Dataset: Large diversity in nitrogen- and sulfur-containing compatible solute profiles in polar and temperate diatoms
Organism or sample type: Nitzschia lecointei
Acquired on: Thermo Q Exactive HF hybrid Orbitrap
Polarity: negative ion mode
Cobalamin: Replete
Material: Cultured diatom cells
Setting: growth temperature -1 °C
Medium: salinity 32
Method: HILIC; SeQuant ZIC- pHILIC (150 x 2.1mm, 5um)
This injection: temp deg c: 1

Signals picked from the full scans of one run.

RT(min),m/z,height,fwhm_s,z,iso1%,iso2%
2.57,515.251,3.2e5,6,-,-,-
2.57,173.082,1.8e5,8,-,-,-
2.58,155.071,2.8e5,7,-,-,-
2.58,89.023,1.2e5,12,-,-,-
2.58,639.234,1.0e5,9,-,-,-
2.60,349.203,5.2e5,11,1,33,-
2.60,183.102,5.2e5,6,-,-,-
2.60,146.024,1.4e5,13,-,-,-
2.61,481.139,2.7e5,5,-,-,-
2.63,82.040,6.5e5,8,-,-,-
2.63,111.055,2.6e5,7,-,-,-
2.63,95.024,2.1e5,38,-,-,-
2.63,61.009,1.6e5,21,-,-,-
2.63,88.039,1.1e5,8,-,-,-
2.64,243.124,2.5e5,6,-,-,-
2.64,167.087,2.4e5,8,-,-,-
2.64,251.129,1.3e5,6,-,-,-
2.64,239.140,1.2e5,26,-,-,-
2.66,149.096,7.0e5,6,-,-,-
2.66,211.097,6.3e5,6,-,-,-
2.66,269.140,4.3e5,5,-,-,-
2.67,215.129,3.8e5,4,-,-,-
2.67,163.076,2.3e5,8,-,-,-
2.67,381.229,2.1e5,4,-,-,-
2.67,108.056,1.4e5,11,-,-,-
2.67,126.986,9.2e4,4,-,-,-
2.69,159.102,5.3e5,3,-,-,-
2.69,381.192,5.3e5,4,-,-,-
2.69,383.208,4.9e5,5,-,-,-
2.69,351.218,4.6e5,4,-,-,-
2.69,215.049,4.5e5,4,-,-,-
2.69,399.203,4.3e5,4,-,-,-
2.69,193.066,3.9e5,5,-,-,-
2.69,138.067,3.6e5,11,-,-,-
2.69,140.010,3.4e5,4,-,-,-
2.69,143.071,3.3e5,5,-,-,-
2.69,92.021,3.1e5,5,-,-,-
2.69,199.097,3.1e5,5,-,-,-
2.69,157.086,2.9e5,3,-,-,-
2.69,312.171,2.8e5,4,-,-,-
2.69,413.182,2.4e5,5,-,-,-
2.69,117.055,1.9e5,6,-,-,-
2.69,169.086,1.8e5,5,-,-,-
2.69,187.097,1.5e5,6,-,-,-
2.69,185.082,1.5e5,13,-,-,-
2.69,93.000,1.2e5,4,-,-,-
2.69,157.011,1.2e5,9,-,-,-
2.70,60.869,6.5e5,13,-,-,-
2.70,128.034,1.4e5,26,-,-,-
2.72,85.028,4.7e5,9,-,-,-
2.72,71.013,1.7e5,27,-,-,-
2.72,175.062,1.5e5,12,-,-,-
2.73,165.019,3.6e5,28,-,-,-
2.73,84.008,2.0e5,22,-,-,-
2.75,60.984,6.7e5,6,-,-,-
2.75,82.029,6.6e5,5,-,-,-
2.75,92.024,5.7e5,15,-,-,-
2.75,123.055,5.4e5,5,-,-,-
2.75,148.051,4.4e5,7,-,-,-
2.75,65.997,4.2e5,8,-,-,-
2.75,81.045,4.0e5,13,-,-,-
2.75,68.013,4.0e5,6,-,-,-
2.75,105.045,3.8e5,19,-,-,-
2.75,134.035,3.7e5,17,-,-,-
2.75,136.051,3.7e5,15,-,-,-
2.75,163.062,3.2e5,18,-,-,-
2.75,150.066,3.1e5,6,-,-,-
2.75,157.051,3.0e5,13,-,-,-
2.75,159.067,2.9e5,30,-,-,-
2.75,122.035,2.8e5,9,-,-,-
2.75,111.055,2.7e5,8,-,-,-
2.75,186.078,2.5e5,14,-,-,-
2.75,135.067,1.8e5,10,-,-,-
2.76,339.905,4.1e5,28,-,-,-
2.76,60.947,4.1e5,17,-,-,-
2.76,164.035,1.8e5,35,-,-,-
2.78,115.003,8.7e4,6,-,-,-
2.80,74.993,3.0e5,29,-,-,-
2.81,87.044,2.9e5,24,-,-,-
2.81,61.010,1.5e5,6,-,-,-
2.81,180.958,9.2e4,7,-,-,-
2.83,61.115,6.4e5,14,-,-,-
2.83,72.008,1.2e5,6,-,-,-
2.84,323.150,1.7e5,12,-,-,-
2.84,117.018,1.3e5,9,-,-,-
2.86,60.957,2.0e5,11,-,-,-
2.87,73.028,1.5e5,21,-,-,-
2.89,90.970,2.1e5,28,-,-,-
2.89,137.940,1.4e5,15,-,-,-
2.89,100.039,1.2e5,25,-,-,-
2.90,169.098,1.6e5,12,-,-,-
2.90,123.901,1.1e5,33,-,-,-
2.92,116.933,3.8e5,20,-,-,-
2.92,60.979,2.6e5,24,-,-,-
2.93,194.906,3.1e5,38,-,-,-
2.93,61.027,2.8e5,26,-,-,-
2.93,61.005,2.6e5,18,-,-,-
2.95,131.035,3.4e5,8,-,-,-
2.95,118.040,2.9e5,29,-,-,-
2.95,167.057,1.2e5,22,-,-,-
2.95,146.035,1.0e5,8,-,-,-
2.96,65.013,4.9e5,10,-,-,-
2.96,130.040,4.4e5,8,-,-,-
2.96,171.067,3.0e5,9,-,-,-
2.96,133.051,3.0e5,12,-,-,-
2.96,134.035,2.9e5,8,-,-,-
2.96,136.051,2.9e5,14,-,-,-
2.96,147.067,2.0e5,10,-,-,-
2.96,111.055,2.0e5,11,-,-,-
2.96,137.035,1.8e5,19,-,-,-
2.96,173.083,1.7e5,6,-,-,-
2.96,72.992,1.2e5,7,-,-,-
2.96,134.071,8.7e4,8,-,-,-
3.00,60.869,5.7e5,10,-,-,-
3.00,65.997,3.0e5,10,-,-,-
3.00,163.062,2.0e5,9,-,-,-
3.00,138.066,1.9e5,10,-,-,-
3.00,124.051,1.9e5,7,-,-,-
3.00,144.056,1.8e5,8,-,-,-
3.00,114.019,1.8e5,16,-,-,-
3.00,110.035,1.8e5,7,-,-,-
3.00,96.008,1.5e5,62,-,-,-
3.00,146.024,1.3e5,11,-,-,-
3.01,82.040,5.6e5,8,-,-,-
3.01,105.045,3.9e5,7,-,-,-
3.01,120.056,3.8e5,29,-,-,-
3.01,146.072,1.5e5,14,-,-,-
3.03,75.008,3.9e5,35,-,-,-
3.03,61.009,1.4e5,10,-,-,-
3.07,115.039,1.0e5,20,-,-,-
3.07,162.959,8.8e4,13,-,-,-
3.09,206.163,1.0e5,15,-,-,-
3.09,72.008,9.6e4,7,-,-,-
3.10,213.074,2.1e5,8,-,-,-
3.12,146.024,1.0e5,8,-,-,-
3.12,89.023,9.0e4,14,-,-,-
3.13,61.017,3.9e5,11,-,-,-
3.13,88.003,1.4e5,40,-,-,-
3.15,60.869,5.1e5,13,-,-,-
3.17,60.967,5.0e5,13,-,-,-
3.18,61.027,2.9e5,12,-,-,-
3.18,134.046,1.6e5,42,-,-,-
3.18,115.003,1.0e5,19,-,-,-
3.20,325.185,1.4e5,21,-,-,-
3.21,60.979,2.9e5,23,-,-,-
3.21,61.003,2.3e5,15,-,-,-
3.24,61.115,6.3e5,15,-,-,-
3.24,65.013,3.7e5,9,-,-,-
3.24,73.028,1.6e5,29,-,-,-
3.24,61.010,1.5e5,6,-,-,-
3.24,227.201,1.3e5,41,-,-,-
3.24,114.019,1.1e5,8,-,-,-
3.26,118.040,1.7e5,9,-,-,-
3.26,121.040,1.7e5,31,-,-,-
3.26,148.051,1.7e5,10,-,-,-
3.26,199.170,1.6e5,34,-,-,-
3.27,124.051,1.1e5,9,-,-,-
3.29,99.019,1.2e5,9,-,-,-
3.32,102.055,1.8e5,63,-,-,-
3.32,186.078,1.5e5,7,-,-,-
3.32,188.939,1.0e5,15,-,-,-
3.32,100.039,1.0e5,17,-,-,-
3.33,95.024,1.3e5,22,-,-,-
3.37,61.027,3.0e5,23,-,-,-
3.37,128.034,1.0e5,9,-,-,-
3.40,206.163,1.1e5,14,-,-,-
3.41,227.515,1.9e5,11,-,-,-
3.43,60.974,1.4e5,8,-,-,-
3.44,277.145,9.6e4,8,-,-,-
3.46,61.027,2.2e5,5,-,-,-
3.46,64.000,1.3e5,9,-,-,-
3.47,86.024,3.8e5,6,-,-,-
3.47,65.013,3.5e5,9,-,-,-
3.47,150.067,2.7e5,5,-,-,-
3.47,110.035,2.2e5,6,-,-,-
3.47,165.078,2.1e5,31,-,-,-
3.47,167.931,2.0e5,18,-,-,-
3.47,111.055,2.0e5,19,-,-,-
3.47,93.045,1.1e5,22,-,-,-
3.47,167.057,1.0e5,18,-,-,-
3.49,88.039,1.3e5,5,-,-,-
3.49,72.008,9.3e4,6,-,-,-
3.50,120.056,6.4e5,6,-,-,-
3.50,130.040,6.0e5,7,-,-,-
3.50,105.045,5.8e5,7,-,-,-
3.50,131.035,5.5e5,5,-,-,-
3.50,84.950,5.0e5,19,-,-,-
3.50,118.040,4.8e5,5,-,-,-
3.50,171.067,4.4e5,5,-,-,-
3.50,145.051,4.3e5,11,-,-,-
3.50,144.056,3.7e5,5,-,-,-
3.50,159.067,3.4e5,6,-,-,-
3.50,136.051,3.4e5,7,-,-,-
3.50,157.051,3.4e5,8,-,-,-
3.50,163.062,3.1e5,7,-,-,-
3.50,148.051,3.1e5,8,-,-,-
3.50,162.067,2.6e5,6,-,-,-
3.50,123.055,2.5e5,19,-,-,-
3.50,186.078,2.2e5,6,-,-,-
3.50,108.056,9.1e4,7,-,-,-
3.50,239.140,8.9e4,6,-,-,-
3.54,214.080,2.2e5,15,-,-,-
3.54,61.005,1.9e5,7,-,-,-
3.54,101.023,1.2e5,6,-,-,-
3.55,177.078,1.1e5,6,-,-,-
3.57,147.067,2.1e5,13,-,-,-
3.58,227.515,1.8e5,9,-,-,-
3.58,235.121,1.0e5,11,-,-,-
3.61,172.957,1.4e5,35,-,-,-
3.64,137.035,2.5e5,25,-,-,-
3.64,227.518,2.0e5,11,-,-,-
3.64,100.039,1.1e5,9,-,-,-
3.66,114.019,1.7e5,19,-,-,-
3.67,283.637,9.4e4,12,-,-,-
3.69,150.066,1.5e5,6,-,-,-
3.69,163.062,1.4e5,6,-,-,-
3.70,128.034,7.6e4,6,-,-,-
3.72,65.013,2.1e5,9,-,-,-
3.72,61.010,1.5e5,15,-,-,-
3.72,115.003,9.1e4,16,-,-,-
3.72,215.092,8.0e4,5,-,-,-
3.74,206.163,1.1e5,16,-,-,-
3.75,90.970,1.0e5,7,-,-,-
3.75,194.076,7.7e4,6,-,-,-
3.78,61.115,6.8e5,12,-,-,-
3.78,60.869,6.6e5,13,-,-,-
3.78,101.023,1.0e5,6,-,-,-
3.84,277.145,1.2e5,6,-,-,-
3.86,82.040,5.8e5,14,-,-,-
3.86,61.017,5.0e5,13,-,-,-
3.86,92.024,3.4e5,18,-,-,-
3.86,87.008,3.3e5,34,-,-,-
3.86,68.013,3.1e5,12,-,-,-
3.86,60.957,3.0e5,19,-,-,-
3.86,111.055,2.9e5,9,-,-,-
3.86,107.024,2.0e5,7,-,-,-
3.86,157.051,1.9e5,18,-,-,-
3.86,99.019,1.9e5,13,-,-,-
3.86,163.062,1.8e5,17,-,-,-
3.86,95.024,1.4e5,18,-,-,-
3.86,227.202,1.3e5,22,-,-,-
3.86,167.057,9.7e4,10,-,-,-
3.87,122.024,3.1e5,26,-,-,-
3.87,60.978,2.4e5,21,-,-,-
3.87,194.076,1.2e5,10,-,-,-
3.89,129.055,1.2e5,20,-,-,-
3.89,122.035,1.1e5,12,-,-,-
3.92,60.980,6.1e5,6,-,-,-
3.92,118.040,2.0e5,16,-,-,-
3.92,60.974,1.7e5,12,-,-,-
3.92,138.066,1.5e5,24,-,-,-
3.92,159.067,1.5e5,10,-,-,-
3.92,124.051,1.5e5,10,-,-,-
3.92,143.071,1.3e5,20,-,-,-
3.94,60.967,4.6e5,6,-,-,-
3.94,61.027,3.3e5,14,-,-,-
3.94,61.005,2.8e5,18,-,-,-
3.95,65.997,1.8e5,11,-,-,-
3.95,150.067,1.8e5,18,-,-,-
3.95,134.035,1.7e5,13,-,-,-
3.95,88.039,1.1e5,11,-,-,-
3.97,128.034,1.0e5,7,-,-,-
3.98,132.056,5.1e5,15,-,-,-
3.98,65.013,3.6e5,8,-,-,-
3.98,107.043,2.9e5,10,-,-,-
3.98,147.067,1.5e5,7,-,-,-
3.98,185.082,8.8e4,6,-,-,-
4.07,231.944,2.0e5,26,-,-,-
4.09,61.027,3.1e5,23,-,-,-
4.09,227.512,2.4e5,19,-,-,-
4.09,249.893,1.2e5,6,-,-,-
4.11,62.984,5.6e5,14,-,-,-
4.11,115.920,2.6e5,13,-,-,-
4.11,115.039,2.3e5,33,-,-,-
4.11,96.008,9.4e4,6,-,-,-
4.12,161.913,6.7e5,16,-,-,-
4.12,250.892,3.6e5,17,-,-,-
4.15,130.040,6.2e5,5,-,-,-
4.15,121.051,5.6e5,6,-,-,-
4.15,120.056,5.3e5,3,-,-,-
4.15,145.051,4.9e5,7,-,-,-
4.15,105.045,4.1e5,9,-,-,-
4.15,61.036,3.3e5,69,-,-,-
4.15,225.926,2.0e5,23,-,-,-
4.15,141.001,1.7e5,58,-,-,-
4.15,316.922,1.6e5,21,-,-,-
4.15,88.003,1.1e5,5,-,-,-
4.17,61.115,5.5e5,8,-,-,-
4.17,60.869,4.8e5,10,-,-,-
4.17,60.947,3.6e5,29,-,-,-
4.17,123.055,3.3e5,6,-,-,-
4.17,136.051,3.2e5,6,-,-,-
4.17,110.035,2.3e5,7,-,-,-
4.17,273.077,1.8e5,22,-,-,-
4.17,62.991,1.8e5,18,-,-,-
4.17,177.078,1.6e5,9,-,-,-
4.18,60.973,1.8e5,6,-,-,-
4.20,112.998,1.4e5,43,-,-,-
4.20,129.055,9.8e4,9,-,-,-
4.21,194.076,1.8e5,8,-,-,-
4.21,168.060,1.8e5,18,-,-,-
4.21,96.008,1.2e5,4,-,-,-
4.24,227.514,2.2e5,32,-,-,-
4.24,117.928,1.3e5,5,-,-,-
4.26,249.055,3.9e5,25,-,-,-
4.26,214.080,2.4e5,12,-,-,-
4.28,61.115,5.5e5,6,-,-,-
4.28,60.869,5.1e5,6,-,-,-
4.28,88.003,1.5e5,42,-,-,-
4.28,114.019,1.4e5,18,-,-,-
4.28,194.906,1.2e5,23,-,-,-
4.28,138.066,1.2e5,7,-,-,-
4.31,213.074,2.3e5,12,-,-,-
4.32,73.028,3.6e5,40,-,-,-
4.34,100.985,1.1e5,9,-,-,-
4.35,120.056,5.0e5,5,-,-,-
4.35,105.045,4.8e5,5,-,-,-
4.35,107.043,3.7e5,8,-,-,-
4.35,157.051,2.2e5,6,-,-,-
4.35,147.067,2.0e5,7,-,-,-
4.35,159.067,1.3e5,7,-,-,-
4.37,61.115,6.6e5,19,-,-,-
4.37,60.869,5.9e5,7,-,-,-
4.37,60.974,1.9e5,8,-,-,-
4.38,71.013,5.2e5,57,-,-,-
4.38,114.935,4.4e5,10,-,-,-
4.38,121.028,1.6e5,32,-,-,-
4.40,60.974,1.4e5,20,-,-,-
4.41,61.027,3.0e5,27,-,-,-
4.41,84.008,1.8e5,43,-,-,-
4.43,61.010,1.7e5,19,-,-,-
4.48,60.967,7.2e5,10,-,-,-
4.48,186.078,1.7e5,7,-,-,-
4.49,61.002,6.6e5,5,-,-,-
4.49,249.970,2.9e5,238,-,-,-
4.51,61.017,4.1e5,5,-,-,-
4.51,101.060,1.7e5,100,-,-,-
4.52,92.024,6.6e5,6,-,-,-
4.52,68.013,4.6e5,9,-,-,-
4.52,114.935,4.6e5,20,-,-,-
4.52,133.051,3.2e5,20,-,-,-
4.52,110.035,2.5e5,8,-,-,-
4.52,131.035,2.3e5,13,-,-,-
4.52,147.067,2.3e5,11,-,-,-
4.52,95.024,2.1e5,8,-,-,-
4.52,122.035,2.0e5,18,-,-,-
4.52,99.019,2.0e5,25,-,-,-
4.52,178.081,1.7e5,36,-,-,-
4.52,107.024,1.6e5,25,-,-,-
4.54,101.023,8.4e4,6,-,-,-
4.55,74.993,1.5e5,53,-,-,-
4.58,135.097,1.6e5,32,-,-,-
4.58,146.024,1.0e5,10,-,-,-
4.62,118.040,2.2e5,6,-,-,-
4.65,60.957,3.1e5,33,-,-,-
4.65,65.997,2.2e5,13,-,-,-
4.65,138.066,9.4e4,5,-,-,-
4.66,101.023,9.9e4,12,-,-,-
4.68,128.034,1.3e5,9,-,-,-
4.69,180.093,3.9e5,37,-,-,-
4.69,114.019,1.4e5,20,-,-,-
4.71,61.003,3.7e5,28,-,-,-
4.74,96.008,1.1e5,6,-,-,-
4.77,60.869,5.9e5,17,-,-,-
4.77,61.017,4.4e5,13,-,-,-
4.77,227.202,1.6e5,41,-,-,-
4.79,147.067,1.5e5,6,-,-,-
4.79,96.056,1.4e5,6,-,-,-
4.79,206.163,1.4e5,43,-,-,-
4.80,60.981,2.9e5,11,-,-,-
4.80,124.051,1.3e5,13,-,-,-
4.82,61.115,6.5e5,5,-,-,-
4.82,114.935,4.8e5,7,-,-,-
4.82,118.040,2.8e5,6,-,-,-
4.82,159.067,2.0e5,7,-,-,-
4.82,138.066,1.7e5,7,-,-,-
4.82,144.056,1.2e5,7,-,-,-
4.82,68.013,1.2e5,8,-,-,-
4.83,132.056,6.9e5,7,-,-,-
4.83,61.027,3.3e5,33,-,-,-
4.83,165.019,1.7e5,114,-,-,-
4.89,105.045,3.9e5,5,-,-,-
4.91,114.935,4.7e5,11,-,-,-
4.91,171.012,4.0e5,247,-,-,-
4.91,87.008,9.3e4,15,-,-,-
4.91,293.177,6.7e4,7,-,-,-
4.93,141.001,1.7e5,27,-,-,-
4.93,117.928,1.6e5,59,-,-,-
4.93,277.145,1.3e5,17,-,-,-
4.94,61.115,6.5e5,8,-,-,-
4.94,205.160,6.4e5,489,-,-,-
4.94,194.906,3.0e5,127,-,-,-
4.94,121.028,1.5e5,43,-,-,-
4.94,115.003,7.9e4,10,-,-,-
4.96,93.000,2.5e5,18,-,-,-
4.99,114.019,1.5e5,9,-,-,-
4.99,239.140,1.3e5,24,-,-,-
5.00,164.035,1.5e5,53,-,-,-
5.00,146.024,9.2e4,16,-,-,-
5.05,60.869,5.4e5,7,-,-,-
